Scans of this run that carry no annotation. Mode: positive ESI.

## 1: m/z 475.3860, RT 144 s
59.0641/12
251.0456/9
295.1948/24
307.1081/13
355.2130/9
355.2478/3
363.1718/32
415.2806/8
415.2989/4
417.2993/3
419.2413/20
431.2580/3
432.2575/17
434.3131/3
457.2988/6
457.3330/4
458.3264/4
475.3819/100

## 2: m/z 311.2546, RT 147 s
69.0685/2
85.0281/2
192.9551/2
195.0988/2
220.1437/2
221.1185/4
228.1724/2
237.1114/4
276.1930/2
277.1881/4
281.2973/4
293.2032/2
293.2250/3
293.2335/2
294.1538/2
294.1819/2
294.2069/6
311.2542/100

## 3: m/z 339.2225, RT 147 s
59.0644/3
156.9801/2
170.9972/3
321.2095/100
321.2932/2

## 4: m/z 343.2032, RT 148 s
105.0313/4
163.0764/12
283.2637/6
284.2640/6
301.1407/7
301.1541/3
302.1447/92
325.2033/10
325.2329/2
325.3099/4
326.3210/21
327.0726/2
343.2018/100

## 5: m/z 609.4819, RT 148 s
327.2253/100
609.4741/40

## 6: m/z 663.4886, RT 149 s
321.2109/88
381.2347/7
603.4664/100
663.4935/7

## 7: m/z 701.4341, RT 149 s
345.2126/2
371.1623/1
371.2271/15
419.1505/1
419.1849/1
419.2495/1
641.3472/1
641.4094/1
660.2773/2
660.3073/1
701.4351/100

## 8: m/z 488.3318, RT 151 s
179.0221/3
215.1275/3
295.1902/5
341.3060/3
365.3328/2
403.2954/3
403.3262/3
427.2798/31
429.2235/2
429.2615/2
429.2785/3
430.2461/3
435.3773/4
445.2928/53
453.3637/6
471.3148/8
471.3658/3
488.3334/100

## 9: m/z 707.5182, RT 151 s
305.2415/4
327.2303/21
376.0195/4
377.1232/4
377.2409/100
377.3214/5
403.2747/5
403.3015/3
587.4758/10
587.4989/10
625.4409/11
647.3680/4
647.3911/3
647.4700/3
647.5016/3
647.5322/9
677.4955/6
689.4081/5

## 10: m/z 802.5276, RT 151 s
283.2635/4
459.2211/22
472.3386/3
520.2716/44
520.3299/1
643.4542/1
661.4782/2
701.4100/2
741.4212/1
741.4757/27
741.5423/2
742.4343/3
784.4545/3
784.4775/5
784.4943/2
784.5793/1
785.5759/2
802.5167/100

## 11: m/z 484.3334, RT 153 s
109.1070/2
155.0121/2
305.2336/5
322.2235/2
341.3065/11
342.3018/6
343.3117/31
364.2753/7
417.3255/8
422.2604/3
424.1959/4
424.2887/2
435.3514/11
449.4027/6
466.3277/9
467.3735/5
467.4096/4
484.3343/100

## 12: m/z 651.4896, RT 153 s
184.0742/1
295.1935/13
321.2115/10
369.2347/2
633.4864/1
649.4202/1
651.4873/100

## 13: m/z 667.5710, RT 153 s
336.1949/2
337.2948/100
667.5709/21

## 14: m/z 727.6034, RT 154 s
59.0626/8
184.0701/1
301.1348/1
337.2011/1
337.2763/1
397.2910/3
397.3102/2
449.3616/1
667.4176/2
667.4704/5
667.4985/1
692.4354/2
707.5008/1
707.5120/1
710.4885/3
710.5251/2
727.6017/100

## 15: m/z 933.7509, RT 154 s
295.1900/2
321.2074/2
353.2601/4
603.3186/3
637.2968/4
637.3149/2
638.3097/8
651.4881/100
652.4974/2
873.4313/3
873.5294/2
874.4014/2
898.3600/4
933.7504/16

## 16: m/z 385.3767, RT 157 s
59.0625/3
324.3268/100
324.9553/2
367.3322/7
368.3352/3
385.3782/71

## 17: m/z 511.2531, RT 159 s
59.0630/2
104.1071/4
184.0731/4
213.0041/5
293.1898/3
325.2175/3
353.2648/2
377.1960/18
391.2100/4
437.1156/2
451.2356/100
476.2318/5
493.3432/2
493.3835/4
494.2365/6
494.4086/4
511.2589/54

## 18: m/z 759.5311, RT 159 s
295.1952/16
369.2299/6
387.2433/4
403.2183/1
403.2811/6
429.2533/59
461.2763/1
477.2400/2
607.4476/2
607.4764/5
625.4712/6
699.5046/32
759.5303/100

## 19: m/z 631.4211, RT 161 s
301.1408/100
301.2130/3
353.2639/19
453.3346/2
468.3925/2

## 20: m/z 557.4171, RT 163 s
89.0596/4
133.0875/10
177.1085/2
221.1359/7
226.9864/3
265.1750/3
279.0913/13
301.1326/6
371.2288/13
372.2240/16
456.2476/4
497.1954/3
497.2300/13
499.2817/9
540.4078/4
548.8916/32
549.4138/3
557.4225/100

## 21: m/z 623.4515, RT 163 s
133.0851/3
141.1661/2
177.1142/1
179.0608/1
184.0729/2
301.0738/4
328.0837/4
445.7911/2
469.2284/2
482.3485/15
482.3680/12
499.2227/4
517.2507/1
605.3638/3
605.4333/5
614.9304/3
614.9601/4
623.4449/100

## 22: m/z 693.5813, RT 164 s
336.1898/2
337.1898/3
337.2945/32
363.3098/100
578.5148/9
578.5618/2
676.3250/3
693.5852/38

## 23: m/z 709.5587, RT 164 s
353.2662/95
379.2824/100
709.5562/24

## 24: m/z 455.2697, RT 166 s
321.2102/100
395.2461/23
455.2689/68

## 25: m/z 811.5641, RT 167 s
321.2099/39
395.2461/29
455.2681/100
659.4901/15
677.4996/3
751.5363/20
811.5630/96

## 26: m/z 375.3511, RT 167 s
69.0709/3
81.0705/3
95.0862/3
121.1005/5
122.1040/4
135.1154/6
136.1199/5
149.1319/3
150.1352/3
247.2410/6
248.2454/27
265.2527/14
266.2559/58
284.2672/10
339.2910/3
340.2937/100
357.3010/3
358.3043/68

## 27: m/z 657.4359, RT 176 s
301.1414/100
379.2827/34

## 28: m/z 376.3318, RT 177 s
69.0721/5
95.0866/5
109.0988/9
121.0992/7
135.1147/8
137.1269/5
247.2434/8
248.2420/8
249.2502/17
256.9630/14
265.2510/10
266.2567/16
267.2628/47
284.2691/5
285.2731/12
339.2884/9
341.2978/99
359.3078/100

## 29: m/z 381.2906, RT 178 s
60.0893/1
102.1289/13
103.1303/4
157.1001/1
179.0891/1
195.1194/3
209.1304/2
211.1478/1
223.1446/3
227.1446/3
250.1801/1
251.0460/1
252.0431/2
253.2042/2
321.2068/4
349.2989/1
363.3079/27
381.2934/100

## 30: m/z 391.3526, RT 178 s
71.0869/3
113.1345/2
149.0229/100
167.0327/13
261.1494/4
279.1592/8

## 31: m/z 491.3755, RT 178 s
59.0621/6
89.0597/3
101.0674/3
250.0639/4
267.0377/3
285.2595/8
306.1301/21
321.1997/4
323.1064/11
362.1897/58
379.1743/7
418.2487/30
418.2802/5
418.3688/5
435.2422/18
456.3343/25
474.3122/100
491.3727/53

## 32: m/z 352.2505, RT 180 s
59.0618/5
74.0973/100
127.0928/3
149.0208/3
269.1551/2
279.0905/2
291.1620/2
309.3337/2
310.2059/4
317.2818/4
334.2917/2
335.2657/5
335.2902/15
335.3187/3
352.2495/90

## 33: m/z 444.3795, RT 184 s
59.0629/29
121.0987/2
139.1132/4
185.1167/10
309.2068/5
310.2134/10
335.2892/2
345.2780/3
363.2957/3
377.3507/2
384.2650/2
395.3161/2
409.3326/3
409.3613/2
426.3793/3
427.3023/2
427.3802/17
444.3798/100

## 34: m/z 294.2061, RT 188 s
57.0740/5
157.0525/7
161.0966/72
164.0683/12
165.0963/5
175.1118/13
203.1085/42
207.0997/5
221.1174/48
238.1438/5
252.1679/6
259.1342/6
276.1699/4
277.0982/7
277.1811/33
277.2208/9
277.2421/4
294.2055/100

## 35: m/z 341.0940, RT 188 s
59.0616/5
81.0709/2
91.0569/4
95.0878/3
152.0611/3
165.0741/6
193.0882/3
197.1357/3
209.0827/3
229.0412/2
265.0680/4
285.2775/3
309.2730/4
323.2280/67
323.2585/3
324.2032/3
324.3035/5
341.0936/100

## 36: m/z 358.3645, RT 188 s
88.0771/1
152.0630/3
215.0266/1
229.0433/2
256.9578/2
265.0670/1
273.2583/3
281.2831/3
291.2760/1
309.2781/9
323.1671/2
323.2597/1
323.2937/2
340.3604/5
341.0942/37
341.3033/12
341.3488/2
358.3663/100

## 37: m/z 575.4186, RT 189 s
59.0615/9
149.0215/83
150.0262/37
205.0872/55
206.0903/27
231.0653/6
279.1580/98
280.1644/98
297.1919/5
297.3106/6
323.2267/3
387.2989/9
387.3131/11
412.3542/3
499.3493/6
517.3643/9
558.4145/6
575.4163/100

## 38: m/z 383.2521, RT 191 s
301.1403/6
323.2251/100
324.2307/3
383.2529/55

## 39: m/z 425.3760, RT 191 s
80.9474/10
177.1602/4
240.1547/4
323.2236/26
324.2281/100
343.1942/15
361.3136/4
365.2570/7
367.2881/25
375.3281/4
383.2411/4
384.2014/6
384.2314/17
384.2545/11
393.3278/8
408.3137/4
408.3398/3
425.3723/48

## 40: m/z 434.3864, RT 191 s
59.0635/7
97.1005/6
135.1130/3
149.0835/5
167.0906/13
173.1383/7
179.1822/4
181.9564/7
327.2985/3
342.3152/3
351.3044/3
353.3110/6
368.2896/12
381.3090/8
393.2875/6
399.2348/4
399.3260/49
417.3546/100

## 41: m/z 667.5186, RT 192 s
309.2100/13
323.2238/22
383.2471/4
552.5031/1
607.4936/20
649.4126/1
649.5258/1
667.5181/100

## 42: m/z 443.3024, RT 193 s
256.2634/2
309.2108/17
323.2259/100
324.2345/2
383.2480/25
425.3728/10

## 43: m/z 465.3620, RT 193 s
323.2261/75
364.2518/12
383.2540/11
383.3013/2
396.3954/4
405.2297/100
405.3102/4
418.3713/8
424.3116/3
424.3292/3
430.2585/5
430.2859/4
447.3686/3
447.4196/2
465.3619/83

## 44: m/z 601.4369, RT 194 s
59.0627/5
261.0424/2
301.1357/1
328.1808/1
336.2825/1
413.3197/13
416.2649/1
426.3199/3
453.3576/2
454.3575/4
481.2108/10
525.3456/1
525.3712/6
541.1828/3
541.2308/2
543.3937/5
584.4555/2
601.4366/100

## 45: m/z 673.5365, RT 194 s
329.2426/100
367.2817/18
382.2286/2
389.2621/6
400.2412/3
468.3688/3
484.3762/3
613.5029/17
638.4762/7
673.5299/92

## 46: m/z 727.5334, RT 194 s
309.2097/10
323.2260/18
383.2503/6
443.2640/14
607.4982/37
667.5159/100
727.5414/14

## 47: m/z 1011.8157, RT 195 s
667.5151/100
669.5396/7
727.4371/5
727.5546/12
951.6767/6
951.6962/23
951.7346/17
1011.8210/91

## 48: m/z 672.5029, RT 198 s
227.1262/6
301.1410/6
302.1420/4
381.2286/8
393.2988/37
394.3007/50
399.2381/15
467.3720/12
481.3928/1
483.3698/12
509.4244/2
531.4043/2
637.4727/23
655.4478/2
655.4808/3
672.5050/100

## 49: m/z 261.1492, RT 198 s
54.9896/18
71.9534/12
98.9755/100
98.9864/13
99.9761/24
139.9997/38
159.0020/39
159.0376/21
159.9976/13
160.0328/64
201.0238/5
220.0632/15
244.1194/11
261.1505/55

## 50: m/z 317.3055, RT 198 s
57.0363/18
57.0736/11
59.0619/4
71.0870/11
75.0437/10
75.0540/6
85.1053/10
93.0502/7
128.9494/4
196.9839/5
234.0893/7
256.9627/49
257.2687/6
299.1958/8
300.1854/8
300.2539/8
300.3004/4
317.3009/100

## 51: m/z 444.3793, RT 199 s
59.0622/27
74.0985/8
155.1054/3
185.1215/4
324.2222/6
324.2411/3
377.3386/3
377.3523/3
384.2928/3
395.3174/4
395.3561/4
399.2448/3
399.3315/3
409.3527/4
427.3245/4
427.3668/6
427.3880/4
444.3801/100

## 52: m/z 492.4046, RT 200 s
101.1072/4
102.1274/100
149.0186/2
251.0462/7
307.1118/15
313.2739/3
363.1705/29
363.1961/5
369.0390/4
411.1237/4
419.2379/27
432.2437/2
457.3475/8
457.3770/3
475.3005/47
475.3657/4
492.3987/95

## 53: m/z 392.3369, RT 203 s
71.0871/3
113.1324/2
121.0296/2
149.0232/100
150.0264/49
167.0337/12
168.0369/6
262.1544/3
279.1603/4
280.1625/8

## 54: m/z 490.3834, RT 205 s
100.1111/19
111.0445/3
231.1254/2
301.1463/2
313.2750/32
318.1144/4
327.2912/2
391.2920/8
417.2330/3
441.3144/5
455.3364/100
472.4050/2
473.2684/7
473.3183/5
473.3408/3
473.3784/7
490.3866/82

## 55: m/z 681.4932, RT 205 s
133.0845/3
177.1080/3
221.1378/1
265.1627/1
341.3261/1
353.2154/1
385.3745/1
413.2688/1
561.3368/3
561.3600/2
621.3593/2
621.3827/1
664.4545/3
664.4843/1
672.9495/1
672.9764/11
673.4772/2
681.4932/100

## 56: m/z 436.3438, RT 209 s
71.0878/2
113.1303/3
149.0222/33
167.0346/7
195.1186/2
217.0520/2
261.0423/3
261.1524/2
279.1606/8
344.2966/3
377.1310/6
391.2849/42
395.1012/3
401.3502/5
419.3205/3
419.3419/3
419.3760/11
436.3459/100

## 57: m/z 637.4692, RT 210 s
89.0606/3
117.0924/1
133.0852/4
177.1114/3
221.1345/2
309.1989/2
341.3369/1
353.2123/1
358.3635/1
359.3810/1
385.3629/2
413.2671/1
502.8143/1
561.4531/1
575.2249/1
628.9594/12
629.4671/8
637.4717/100

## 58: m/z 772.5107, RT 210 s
364.2627/6
373.2375/2
391.2469/5
407.2551/3
408.2568/3
409.2594/2
413.2690/3
414.2695/4
532.2893/3
613.4724/4
631.4915/5
736.4726/3
736.5019/3
754.4944/14
754.5232/5
754.5511/2
755.5601/2
772.5123/100

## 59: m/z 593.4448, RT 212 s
89.0599/4
133.0852/5
177.1115/4
221.1368/2
265.1694/2
309.1900/1
341.3411/1
353.2175/1
385.3653/1
397.2424/1
399.2580/1
450.2743/1
458.7845/2
576.4133/2
584.9295/20
585.4329/8
591.3602/1
593.4392/100

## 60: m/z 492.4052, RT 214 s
101.1086/4
102.1281/100
149.0226/3
251.0480/4
307.1095/8
362.1907/2
363.1746/24
391.2885/3
419.2364/16
475.3010/36
492.4038/70

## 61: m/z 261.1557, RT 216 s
59.0622/6
98.9755/100
99.9803/32
140.0001/21
141.0046/18
141.0414/7
158.9965/20
159.0323/36
159.1180/7
160.0002/17
160.0384/27
178.0512/6
200.0305/8
201.0232/8
201.0596/33
202.1011/14
244.1200/12
261.1534/23

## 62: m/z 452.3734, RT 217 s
95.0857/2
121.1022/4
131.0851/2
133.1000/4
135.1178/4
145.1003/3
147.1177/3
205.1960/3
239.1494/7
259.2084/3
325.2905/6
343.3004/39
351.2581/2
361.3148/4
417.3364/20
435.3491/100
435.4417/2
452.3768/59

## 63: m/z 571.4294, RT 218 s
59.0640/1
89.0600/3
133.0843/4
177.1124/4
221.1355/2
243.1493/2
293.2079/1
341.3393/2
353.2259/1
385.3629/2
413.2682/12
436.7795/1
554.4196/4
554.4708/1
562.9156/24
563.4212/8
569.6151/2
571.4318/100

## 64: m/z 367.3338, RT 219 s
88.1128/94
89.1160/34
133.0998/3
145.0989/4
147.1184/2
159.1180/4
163.1506/2
247.2389/3
255.2030/2
280.0968/4
301.1365/3
322.3141/7
367.3346/100

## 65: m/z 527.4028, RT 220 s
89.0596/6
133.0848/7
155.0995/1
177.1103/5
221.1365/2
265.1596/1
309.1866/2
341.3440/2
384.2339/3
392.7456/4
397.2484/1
492.4605/1
503.3083/3
510.3802/4
518.8916/35
519.3918/9
525.7284/1
527.4042/100

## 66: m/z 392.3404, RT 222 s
57.0724/2
71.0869/3
113.1322/3
149.0228/100
150.0261/52
167.0333/13
168.0358/6
262.1500/2
279.1592/4
280.1619/7
392.3383/6

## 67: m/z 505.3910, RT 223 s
89.0603/6
115.0844/2
133.0842/10
155.0956/2
177.1102/8
221.1369/4
243.1502/2
341.3443/2
362.2251/5
370.7453/2
432.3821/4
459.2673/5
470.3516/5
488.3668/3
496.8745/50
497.3718/12
503.3092/2
505.3872/100

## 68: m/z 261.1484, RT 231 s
59.0637/7
98.9755/100
99.9805/28
140.0002/14
140.9658/6
141.0096/13
158.9023/6
158.9999/30
159.0349/25
159.9979/10
160.0385/9
199.1640/7
200.9397/5
201.0606/16
219.0562/9
226.1579/12
226.1865/8
244.1851/6

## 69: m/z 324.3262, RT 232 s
84.0853/1
86.0951/1
149.0227/13
205.0842/6
206.1176/1
223.1063/3
239.1872/1
240.1377/1
241.1679/1
242.2455/2
279.1021/1
279.1567/14
282.1687/2
289.1685/3
307.1628/2
307.2275/1
307.2804/1
324.3268/100

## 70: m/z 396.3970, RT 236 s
59.0627/98
118.1222/3
137.1364/3
165.1579/3
253.1256/17
295.1871/11
313.2197/6
338.3335/2
361.2566/2
379.3181/15
379.3566/16
396.3914/100

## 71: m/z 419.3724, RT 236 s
71.0892/16
123.0851/11
133.0924/27
141.1051/12
145.1015/15
149.0218/66
167.0935/17
253.1874/12
313.2722/27
345.1433/14
360.3190/15
365.3206/88
383.3276/100
383.3464/48
384.3112/15
384.3266/55
401.3378/31
402.3497/28

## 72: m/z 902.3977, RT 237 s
649.2106/5
689.2425/6
729.2743/2
767.2891/14
807.3205/11
882.5418/2
885.3667/100
886.3684/28
887.3248/5
887.7648/15
902.3942/12

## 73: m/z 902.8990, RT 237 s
649.2120/2
650.2164/2
689.2438/3
690.2472/3
767.2899/7
768.2940/9
807.3217/5
808.3250/8
885.3669/60
886.3701/100
887.3721/10
902.8962/4

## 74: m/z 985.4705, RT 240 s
101.0726/1
101.1073/12
885.3674/5
886.3730/2
907.3528/1
955.3260/1
963.3260/1
982.2903/1
985.4655/100

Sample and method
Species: Mus musculus
Treatment: palmitate + oleate
Method: QTOF positive mode
Material: macrophages
Genotype: wild type
Project: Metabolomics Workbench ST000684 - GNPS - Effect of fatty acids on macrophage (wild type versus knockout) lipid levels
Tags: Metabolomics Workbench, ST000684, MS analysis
